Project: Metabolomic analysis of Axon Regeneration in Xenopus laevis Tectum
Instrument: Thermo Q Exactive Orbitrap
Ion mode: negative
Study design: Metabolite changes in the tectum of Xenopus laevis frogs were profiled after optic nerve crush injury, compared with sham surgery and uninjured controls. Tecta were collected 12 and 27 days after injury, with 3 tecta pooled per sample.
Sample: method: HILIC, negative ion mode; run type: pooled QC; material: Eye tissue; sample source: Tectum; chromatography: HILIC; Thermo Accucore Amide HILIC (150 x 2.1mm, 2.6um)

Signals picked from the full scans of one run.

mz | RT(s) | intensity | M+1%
118.930 | 856 | 8.7e3 | -
125.898 | 856 | 8.4e3 | -
316.948 | 856 | 8.1e3 | -
194.988 | 856 | 7.6e3 | -
262.976 | 856 | 7.5e3 | -
177.844 | 856 | 7.3e3 | -
173.084 | 856 | 7.2e3 | 15
150.886 | 856 | 7.2e3 | -
195.806 | 856 | 7.0e3 | -
170.944 | 856 | 7.0e3 | -
135.894 | 856 | 6.7e3 | -
196.946 | 856 | 6.6e3 | -
110.898 | 856 | 6.4e3 | -
264.935 | 856 | 6.3e3 | -
152.883 | 856 | 6.0e3 | -
330.964 | 856 | 6.0e3 | -
179.841 | 856 | 5.7e3 | -
138.859 | 856 | 5.5e3 | -
238.932 | 856 | 5.3e3 | -
325.185 | 856 | 4.6e3 | -
121.943 | 856 | 4.6e3 | -
195.816 | 856 | 4.0e3 | -
332.922 | 856 | 3.9e3 | -
145.949 | 856 | 3.8e3 | -
245.947 | 856 | 3.6e3 | -
150.941 | 856 | 3.6e3 | -
202.802 | 856 | 3.4e3 | -
120.927 | 856 | 3.4e3 | -
157.872 | 856 | 3.4e3 | -
259.963 | 856 | 3.4e3 | -
179.902 | 856 | 3.3e3 | -
127.896 | 856 | 3.3e3 | -
168.831 | 856 | 3.2e3 | -
156.056 | 856 | 3.2e3 | -
221.053 | 856 | 3.2e3 | -
311.169 | 856 | 3.1e3 | -
172.091 | 856 | 3.1e3 | -
258.991 | 856 | 3.0e3 | -
189.861 | 856 | 2.8e3 | -
298.943 | 856 | 2.7e3 | -
156.886 | 856 | 2.7e3 | -
215.032 | 856 | 2.6e3 | -
197.963 | 856 | 2.5e3 | -
398.951 | 856 | 2.5e3 | -
135.075 | 856 | 2.4e3 | -
384.936 | 856 | 2.4e3 | -
240.929 | 856 | 2.4e3 | -
233.918 | 856 | 2.3e3 | -
240.064 | 856 | 2.3e3 | -
146.031 | 856 | 2.0e3 | -
254.906 | 856 | 2.0e3 | -
114.016 | 856 | 2.0e3 | -
173.828 | 856 | 2.0e3 | -
228.903 | 856 | 1.9e3 | -
182.929 | 856 | 1.8e3 | -
186.918 | 856 | 1.8e3 | -
178.815 | 856 | 1.7e3 | -
329.153 | 856 | 1.7e3 | -
306.919 | 856 | 1.6e3 | -
166.860 | 856 | 1.6e3 | -
322.893 | 856 | 1.5e3 | -
194.017 | 856 | 1.5e3 | -
297.153 | 856 | 1.4e3 | -
87.712 | 856 | 1.3e3 | -
466.939 | 856 | 1.2e3 | -
174.045 | 856 | 1.2e3 | -
197.881 | 856 | 1.2e3 | -
789.416 | 856 | 1.2e3 | -
228.064 | 856 | 1.2e3 | -
152.001 | 856 | 1.2e3 | -
145.050 | 856 | 1.2e3 | -
256.059 | 856 | 1.1e3 | -
154.868 | 856 | 1.1e3 | -
183.889 | 856 | 1.1e3 | -
211.058 | 856 | 9.9e2 | -
272.969 | 856 | 9.9e2 | -
184.959 | 856 | 9.6e2 | -
223.083 | 856 | 9.6e2 | -
138.889 | 856 | 8.5e2 | -
258.056 | 856 | 8.0e2 | -
251.115 | 856 | 7.7e2 | -
212.032 | 856 | 7.4e2 | -
182.899 | 856 | 7.1e2 | -
91.876 | 858 | 9.8e2 | -
87.715 | 858 | 9.4e2 | -
87.719 | 863 | 5.7e2 | -
128.959 | 865 | 1.1e4 | -
140.912 | 865 | 8.5e3 | -
221.852 | 866 | 1.5e4 | -
92.927 | 866 | 1.4e4 | -
219.855 | 866 | 1.3e4 | -
182.022 | 866 | 5.8e3 | -
441.682 | 866 | 1.7e3 | -
443.679 | 866 | 1.3e3 | -
152.938 | 866 | 8.3e2 | -
94.924 | 868 | 1.2e4 | -
94.989 | 868 | 1.0e4 | -
96.986 | 868 | 4.2e3 | -
89.023 | 868 | 2.7e3 | -
96.969 | 868 | 1.6e3 | -
75.007 | 868 | 1.2e3 | -
183.889 | 868 | 8.1e2 | -
100.003 | 868 | 4.8e2 | -
180.972 | 871 | 2.4e4 | -
161.841 | 871 | 2.0e4 | -
198.808 | 871 | 2.0e4 | -
190.894 | 871 | 1.7e4 | -
140.912 | 871 | 1.5e4 | -
164.839 | 871 | 1.3e4 | -
248.961 | 871 | 1.3e4 | -
162.842 | 871 | 1.3e4 | -
127.000 | 871 | 1.3e4 | -
223.849 | 871 | 7.8e3 | -
196.947 | 871 | 4.6e3 | -
177.844 | 871 | 4.6e3 | -
316.948 | 871 | 4.3e3 | -
132.899 | 871 | 4.2e3 | -
152.883 | 871 | 4.1e3 | -
150.941 | 871 | 3.7e3 | -
330.964 | 871 | 3.1e3 | -
221.053 | 871 | 2.8e3 | -
197.814 | 871 | 2.7e3 | -
196.072 | 871 | 2.5e3 | -
156.056 | 871 | 2.3e3 | -
332.922 | 871 | 2.0e3 | -
265.148 | 871 | 1.8e3 | -
144.906 | 871 | 1.8e3 | -
96.921 | 871 | 1.6e3 | -
469.713 | 871 | 1.5e3 | -
158.883 | 871 | 1.4e3 | -
208.059 | 871 | 1.3e3 | -
142.896 | 871 | 1.3e3 | -
225.846 | 871 | 1.0e3 | -
391.189 | 871 | 9.6e2 | -
191.858 | 871 | 8.7e2 | -
197.882 | 871 | 7.6e2 | -
119.975 | 871 | 7.5e2 | -
226.816 | 871 | 7.5e2 | -
312.973 | 871 | 7.3e2 | -
171.003 | 871 | 7.2e2 | -
128.976 | 871 | 7.0e2 | -
188.971 | 871 | 6.9e2 | -
146.045 | 871 | 6.7e2 | -
220.856 | 871 | 6.6e2 | -
110.999 | 871 | 6.4e2 | -
235.918 | 871 | 5.9e2 | -
110.899 | 871 | 5.8e2 | -
129.055 | 871 | 4.6e2 | -
205.839 | 873 | 2.1e4 | -
128.959 | 873 | 2.0e4 | -
119.034 | 873 | 1.2e4 | -
129.975 | 873 | 9.5e3 | -
107.993 | 873 | 8.1e3 | -
209.833 | 873 | 6.3e3 | -
118.930 | 873 | 6.1e3 | -
166.834 | 873 | 4.8e3 | -
104.953 | 873 | 4.1e3 | -
311.169 | 873 | 2.7e3 | -
422.231 | 873 | 2.6e3 | -
105.017 | 873 | 2.5e3 | -
91.011 | 873 | 1.3e3 | -
91.009 | 873 | 6.4e2 | -
98.948 | 873 | 5.1e2 | -
207.836 | 875 | 2.0e4 | -
144.923 | 875 | 1.5e4 | -
259.816 | 875 | 1.2e4 | -
164.835 | 875 | 9.0e3 | -
186.103 | 875 | 8.1e3 | -
197.803 | 875 | 6.0e3 | -
240.005 | 875 | 4.6e3 | -
278.073 | 875 | 4.0e3 | -
179.841 | 875 | 3.1e3 | -
169.834 | 875 | 2.6e3 | -
172.082 | 875 | 2.1e3 | -
217.860 | 875 | 1.7e3 | -
228.064 | 875 | 1.3e3 | -
262.034 | 875 | 9.7e2 | -
119.997 | 875 | 9.7e2 | -
176.042 | 875 | 6.5e2 | -
211.058 | 875 | 6.1e2 | -
231.932 | 876 | 3.6e3 | -
423.207 | 876 | 1.0e3 | -
219.039 | 876 | 5.8e2 | -
87.718 | 876 | 5.7e2 | -
333.800 | 878 | 7.2e2 | -
160.841 | 882 | 1.7e4 | -
156.056 | 882 | 1.2e3 | -
170.833 | 882 | 1.2e3 | -
145.050 | 882 | 6.5e2 | -
173.006 | 883 | 5.4e2 | -
144.923 | 886 | 1.7e4 | -
160.841 | 886 | 1.6e4 | -
94.924 | 886 | 8.5e3 | -
93.007 | 886 | 6.2e3 | -
195.805 | 886 | 3.1e3 | -
273.979 | 886 | 1.7e3 | -
142.974 | 886 | 1.1e3 | -
197.836 | 886 | 9.2e2 | -
195.783 | 886 | 6.7e2 | -
128.959 | 888 | 1.8e4 | -
190.894 | 888 | 1.7e4 | -
182.022 | 888 | 1.1e4 | -
107.993 | 888 | 6.7e3 | -
208.934 | 888 | 1.4e3 | -
87.717 | 888 | 7.9e2 | -
162.838 | 890 | 2.3e4 | -
221.852 | 890 | 2.2e4 | -
91.001 | 890 | 2.7e3 | -
226.966 | 890 | 9.4e2 | -
272.969 | 890 | 7.3e2 | -
92.927 | 893 | 1.2e4 | -
92.007 | 893 | 1.0e3 | -
136.862 | 895 | 2.4e4 | -
128.959 | 895 | 2.1e4 | -
123.901 | 895 | 2.0e4 | -
190.894 | 895 | 2.0e4 | -
159.844 | 895 | 1.9e4 | -
140.912 | 895 | 1.6e4 | -
421.227 | 895 | 1.5e4 | -
166.915 | 895 | 1.4e4 | -
119.034 | 895 | 1.3e4 | -
119.946 | 895 | 1.3e4 | -
164.839 | 895 | 1.3e4 | -
162.842 | 895 | 1.2e4 | -
127.000 | 895 | 1.2e4 | -
186.103 | 895 | 1.1e4 | -
129.975 | 895 | 1.1e4 | -
136.861 | 895 | 1.0e4 | -
102.956 | 895 | 9.7e3 | -
125.899 | 895 | 9.1e3 | -
108.901 | 895 | 7.3e3 | -
125.898 | 895 | 6.8e3 | -
163.838 | 895 | 6.6e3 | -
240.005 | 895 | 6.3e3 | -
211.973 | 895 | 5.0e3 | -
110.898 | 895 | 4.8e3 | -
121.943 | 895 | 4.7e3 | -
184.019 | 895 | 4.7e3 | -
262.976 | 895 | 4.5e3 | -
150.886 | 895 | 4.5e3 | -
162.902 | 895 | 4.5e3 | -
166.834 | 895 | 4.5e3 | -
256.994 | 895 | 4.4e3 | -
197.038 | 895 | 4.4e3 | -
145.923 | 895 | 4.4e3 | -
264.935 | 895 | 4.3e3 | -
206.012 | 895 | 4.3e3 | -
316.948 | 895 | 4.2e3 | -
152.883 | 895 | 4.1e3 | -
177.844 | 895 | 3.8e3 | -
238.932 | 895 | 3.5e3 | -
120.927 | 895 | 3.2e3 | -
127.896 | 895 | 3.1e3 | -
282.067 | 895 | 3.1e3 | -
192.019 | 895 | 2.8e3 | -
259.963 | 895 | 2.7e3 | -
284.081 | 895 | 2.7e3 | -
330.964 | 895 | 2.6e3 | -
135.920 | 895 | 2.3e3 | -
146.031 | 895 | 2.3e3 | -
201.122 | 895 | 1.8e3 | -
114.016 | 895 | 1.7e3 | -
126.904 | 895 | 1.7e3 | -
328.055 | 895 | 1.7e3 | -
157.872 | 895 | 1.5e3 | -
